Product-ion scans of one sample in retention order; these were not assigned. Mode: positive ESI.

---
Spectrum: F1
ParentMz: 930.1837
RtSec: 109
mz_array: [182.062, 250.870, 293.090, 294.093, 315.074, 337.137, 348.059, 353.044, 472.956, 552.937, 629.138, 636.040, 638.161, 639.082, 640.098, 641.087, 667.179, 674.076, 694.312, 713.973, 741.985, 754.067]
intensity_array: [30, 14, 100, 39, 26, 19, 61, 37, 21, 24, 55, 12, 18, 48, 52, 25, 26, 16, 14, 16, 22, 14]

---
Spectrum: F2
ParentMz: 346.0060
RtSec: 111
mz_array: [95.049, 97.072, 98.086, 99.085, 111.092, 112.100, 113.101, 115.991, 116.963, 119.029, 127.978, 136.069, 137.040, 154.010, 214.034, 258.021, 258.104, 259.019, 274.027, 302.019, 303.016, 346.009]
intensity_array: [13, 27, 16, 22, 10, 100, 17, 11, 12, 10, 14, 19, 11, 12, 9, 45, 23, 9, 10, 61, 13, 20]

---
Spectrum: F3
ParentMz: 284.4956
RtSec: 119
mz_array: [93.032, 94.053, 95.916, 107.038, 110.070, 111.068, 122.071, 163.074, 258.114, 259.284, 265.119, 265.822, 266.127, 272.162, 282.163]
intensity_array: [11, 8, 7, 21, 100, 5, 20, 19, 8, 15, 21, 26, 28, 7, 15]

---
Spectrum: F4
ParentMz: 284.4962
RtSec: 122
mz_array: [93.035, 95.053, 97.071, 110.068, 112.056, 114.038, 122.066, 123.068, 128.985, 177.950, 257.076, 266.119]
intensity_array: [31, 28, 25, 100, 4, 28, 21, 27, 15, 4, 4, 31]

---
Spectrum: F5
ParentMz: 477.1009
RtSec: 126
mz_array: [97.066, 112.097, 115.976, 125.981, 132.980, 157.003, 171.024, 172.050, 219.940, 230.025, 300.128, 302.019, 302.206, 317.865, 338.035, 342.123, 343.992, 344.402, 346.006, 346.134, 347.007, 426.224]
intensity_array: [17, 5, 7, 8, 7, 7, 6, 8, 5, 5, 6, 100, 5, 8, 10, 3, 8, 3, 42, 5, 18, 6]

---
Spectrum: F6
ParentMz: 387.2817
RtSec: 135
mz_array: [97.057, 105.072, 109.001, 109.057, 131.085, 172.925, 270.863, 271.225, 276.342, 277.167, 291.138, 302.021, 338.071, 347.016, 370.161, 387.281]
intensity_array: [39, 34, 4, 18, 23, 10, 5, 28, 4, 11, 19, 24, 11, 14, 17, 100]

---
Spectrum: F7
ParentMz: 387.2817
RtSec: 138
mz_array: [95.079, 97.054, 109.069, 121.108, 129.095, 267.112, 271.196, 280.154, 304.011, 304.233, 318.081, 323.140, 343.198, 347.025, 370.842, 371.102, 385.338]
intensity_array: [76, 82, 90, 100, 24, 80, 55, 92, 22, 94, 67, 71, 61, 76, 45, 22, 59]

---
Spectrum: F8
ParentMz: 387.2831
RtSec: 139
mz_array: [97.059, 99.052, 109.063, 112.102, 219.220, 220.166, 271.192, 289.213, 302.023, 302.984, 303.072, 314.275, 332.919, 377.212, 384.996, 387.283]
intensity_array: [42, 30, 18, 25, 5, 9, 24, 43, 20, 11, 6, 4, 19, 20, 20, 100]

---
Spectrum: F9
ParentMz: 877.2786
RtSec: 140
mz_array: [160.059, 292.344, 293.100, 293.356, 294.087, 294.255, 295.101, 301.125, 316.092, 322.726, 329.718, 412.806, 490.993, 513.024, 588.614, 589.634, 589.777]
intensity_array: [23, 3, 100, 6, 48, 17, 53, 5, 22, 6, 8, 5, 8, 16, 8, 5, 4]

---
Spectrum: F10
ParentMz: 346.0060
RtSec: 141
mz_array: [97.070, 98.075, 99.086, 99.944, 100.949, 101.963, 110.078, 111.088, 112.102, 113.104, 114.997, 116.976, 133.982, 142.984, 145.992, 258.037, 258.136, 302.018, 303.022, 304.029, 336.711, 346.003]
intensity_array: [31, 9, 25, 11, 7, 11, 9, 32, 100, 7, 8, 8, 10, 8, 8, 20, 8, 100, 48, 13, 8, 24]

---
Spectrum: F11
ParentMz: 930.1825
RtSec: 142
mz_array: [160.049, 179.207, 293.003, 293.103, 294.093, 294.763, 295.098, 303.032, 315.073, 347.667, 367.660, 637.378, 638.075, 638.889, 639.101, 640.109, 640.958, 641.127, 642.097, 643.829, 788.543]
intensity_array: [22, 6, 7, 100, 14, 4, 68, 10, 15, 8, 20, 11, 7, 12, 79, 45, 6, 10, 22, 8, 12]

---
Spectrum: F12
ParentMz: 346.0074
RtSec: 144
mz_array: [84.950, 97.072, 99.088, 100.095, 111.089, 112.102, 113.100, 115.941, 116.985, 117.949, 131.971, 136.052, 145.064, 149.036, 157.000, 258.020, 259.030, 260.995, 300.020, 301.014, 302.020, 303.016]
intensity_array: [5, 26, 5, 6, 33, 39, 6, 5, 6, 5, 9, 6, 4, 5, 7, 12, 6, 7, 9, 8, 100, 11]

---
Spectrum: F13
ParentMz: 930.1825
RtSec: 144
mz_array: [292.899, 293.103, 294.111, 295.106, 298.227, 303.024, 347.001, 348.074, 349.011, 360.876, 638.098, 639.100, 640.107, 640.291, 641.096, 874.304]
intensity_array: [12, 51, 59, 67, 10, 27, 36, 18, 25, 7, 27, 100, 88, 13, 22, 23]

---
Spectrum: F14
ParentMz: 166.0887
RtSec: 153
mz_array: [91.049, 92.035, 94.065, 102.039, 102.924, 103.051, 103.132, 104.054, 107.042, 108.070, 116.056, 118.062, 119.064, 120.079, 121.080]
intensity_array: [10, 1, 3, 15, 2, 92, 1, 16, 12, 2, 2, 7, 4, 100, 17]

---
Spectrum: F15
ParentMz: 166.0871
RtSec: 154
mz_array: [91.050, 92.048, 93.070, 102.040, 103.051, 104.055, 105.067, 107.049, 108.052, 118.063, 119.066, 120.078, 121.083]
intensity_array: [9, 4, 4, 6, 89, 7, 1, 5, 2, 1, 1, 100, 21]

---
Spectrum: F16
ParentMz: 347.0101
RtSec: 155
mz_array: [93.039, 95.057, 97.071, 98.076, 99.090, 102.054, 108.039, 110.068, 111.087, 112.102, 120.084, 122.068, 123.074, 132.978, 136.054, 186.079, 258.037, 274.015, 284.094, 302.018, 303.025, 303.121]
intensity_array: [10, 12, 33, 16, 45, 11, 9, 62, 41, 45, 9, 17, 11, 14, 12, 9, 20, 9, 10, 100, 56, 24]

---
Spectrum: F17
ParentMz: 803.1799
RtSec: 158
mz_array: [293.101, 293.736, 294.103, 295.121, 300.000, 301.223, 347.016, 349.025, 627.474, 635.019, 638.114, 639.107, 639.371, 691.997]
intensity_array: [100, 3, 21, 9, 2, 3, 7, 12, 2, 4, 18, 24, 4, 7]

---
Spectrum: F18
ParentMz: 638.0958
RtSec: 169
mz_array: [99.091, 101.052, 102.054, 114.051, 132.063, 160.063, 293.094, 294.096, 295.123, 316.092, 345.026, 346.004, 347.018, 349.012, 349.108, 463.034]
intensity_array: [1, 1, 2, 3, 12, 4, 100, 16, 1, 1, 1, 2, 2, 3, 3, 1]

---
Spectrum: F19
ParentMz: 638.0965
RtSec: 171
mz_array: [88.030, 101.054, 114.050, 132.061, 160.055, 247.096, 292.987, 293.096, 294.100, 295.089, 305.138, 337.859, 347.021, 348.076, 359.798, 384.009, 574.464]
intensity_array: [1, 1, 4, 15, 8, 1, 1, 100, 15, 4, 1, 1, 4, 1, 1, 1, 1]

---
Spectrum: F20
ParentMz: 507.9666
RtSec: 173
mz_array: [93.039, 94.044, 102.047, 104.056, 110.068, 111.058, 122.063, 127.044, 132.092, 293.178, 296.080, 300.122, 307.149, 316.108, 318.101, 324.131, 410.166, 411.351, 419.150, 439.144, 454.174, 461.973]
intensity_array: [27, 27, 55, 100, 69, 21, 40, 42, 38, 23, 27, 21, 27, 44, 42, 27, 31, 22, 23, 27, 21, 25]

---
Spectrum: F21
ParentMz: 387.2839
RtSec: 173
mz_array: [97.055, 102.864, 109.062, 112.095, 130.083, 146.953, 177.114, 248.029, 253.086, 271.195, 283.963, 345.991, 385.259, 387.281]
intensity_array: [4, 5, 30, 34, 23, 13, 11, 13, 6, 32, 19, 15, 24, 100]

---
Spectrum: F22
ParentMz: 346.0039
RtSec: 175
mz_array: [97.074, 97.963, 98.979, 99.091, 99.947, 101.976, 111.088, 112.101, 113.108, 114.964, 115.986, 125.979, 135.953, 136.046, 142.986, 258.023, 259.034, 260.039, 271.200, 301.020, 302.019, 303.024]
intensity_array: [27, 5, 5, 19, 4, 5, 15, 78, 8, 7, 5, 4, 4, 6, 5, 20, 10, 4, 4, 9, 100, 21]

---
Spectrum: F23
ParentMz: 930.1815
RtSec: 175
mz_array: [132.063, 161.061, 292.862, 293.090, 293.214, 294.093, 301.092, 347.017, 348.025, 349.010, 350.014, 361.653, 597.228, 637.375, 638.115, 639.117, 640.110, 641.183, 641.365, 667.143, 667.532, 859.025]
intensity_array: [22, 29, 15, 95, 11, 12, 22, 24, 25, 12, 15, 15, 22, 12, 23, 63, 100, 16, 15, 9, 12, 24]

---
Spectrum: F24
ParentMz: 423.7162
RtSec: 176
mz_array: [127.048, 129.119, 147.110, 244.159, 254.075, 257.167, 275.172, 279.691, 326.352, 341.121, 355.123, 365.691, 368.777, 378.192, 387.148, 388.263, 401.194, 406.284, 414.690]
intensity_array: [47, 47, 60, 41, 60, 37, 100, 26, 76, 50, 60, 89, 31, 71, 24, 56, 43, 86, 24]

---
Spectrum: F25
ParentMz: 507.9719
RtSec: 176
mz_array: [93.041, 102.057, 104.047, 110.073, 120.051, 260.214, 289.038, 302.005, 315.097, 316.131, 328.113, 345.996, 346.130, 347.009, 391.115, 426.171, 429.877, 469.276, 491.292, 492.279, 497.149, 505.200]
intensity_array: [35, 14, 27, 100, 13, 22, 13, 21, 18, 26, 20, 16, 20, 21, 14, 26, 29, 15, 18, 17, 14, 20]

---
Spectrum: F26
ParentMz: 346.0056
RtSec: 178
mz_array: [89.930, 95.053, 97.075, 99.086, 99.940, 111.089, 112.096, 113.099, 113.960, 114.975, 126.949, 144.995, 150.983, 161.957, 174.013, 258.030, 259.030, 287.972, 299.060, 300.020, 302.021, 303.016]
intensity_array: [5, 7, 40, 10, 5, 38, 98, 11, 5, 4, 6, 5, 4, 7, 7, 30, 8, 4, 5, 5, 100, 19]

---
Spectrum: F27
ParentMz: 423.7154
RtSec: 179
mz_array: [110.050, 125.100, 127.056, 128.084, 128.162, 130.092, 155.058, 275.162, 280.115, 286.111, 289.023, 307.681, 308.137, 317.178, 321.111, 358.136, 367.115, 383.225, 388.268, 406.199, 410.263, 415.243]
intensity_array: [47, 62, 62, 55, 56, 49, 79, 56, 52, 64, 62, 65, 58, 58, 48, 49, 53, 100, 47, 47, 51, 48]

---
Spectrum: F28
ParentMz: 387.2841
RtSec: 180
mz_array: [109.073, 112.097, 113.107, 129.044, 271.207, 283.020, 289.067, 296.265, 355.140, 365.225, 387.280]
intensity_array: [5, 14, 15, 13, 8, 8, 3, 6, 3, 4, 100]

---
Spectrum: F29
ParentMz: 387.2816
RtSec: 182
mz_array: [92.054, 97.061, 109.079, 137.152, 253.164, 280.221, 289.232, 317.043, 341.022, 376.007, 378.066, 385.359]
intensity_array: [100, 89, 54, 33, 67, 26, 59, 41, 91, 54, 57, 59]

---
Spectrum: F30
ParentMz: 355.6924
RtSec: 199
mz_array: [110.005, 110.065, 111.077, 116.059, 120.057, 164.110, 271.177, 286.157, 323.175, 328.038, 335.184, 347.024, 355.688]
intensity_array: [8, 100, 21, 14, 18, 25, 27, 12, 19, 5, 5, 13, 21]

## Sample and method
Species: Homo sapiens
Acquired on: micrOTOF-Q II
Project: Study on the metabolomics and lipidomics approach of cells infected by SARS-CoV-2 virus
Tags: mass spectrometry, metabolomics, lipidomics, SARS-CoV-2
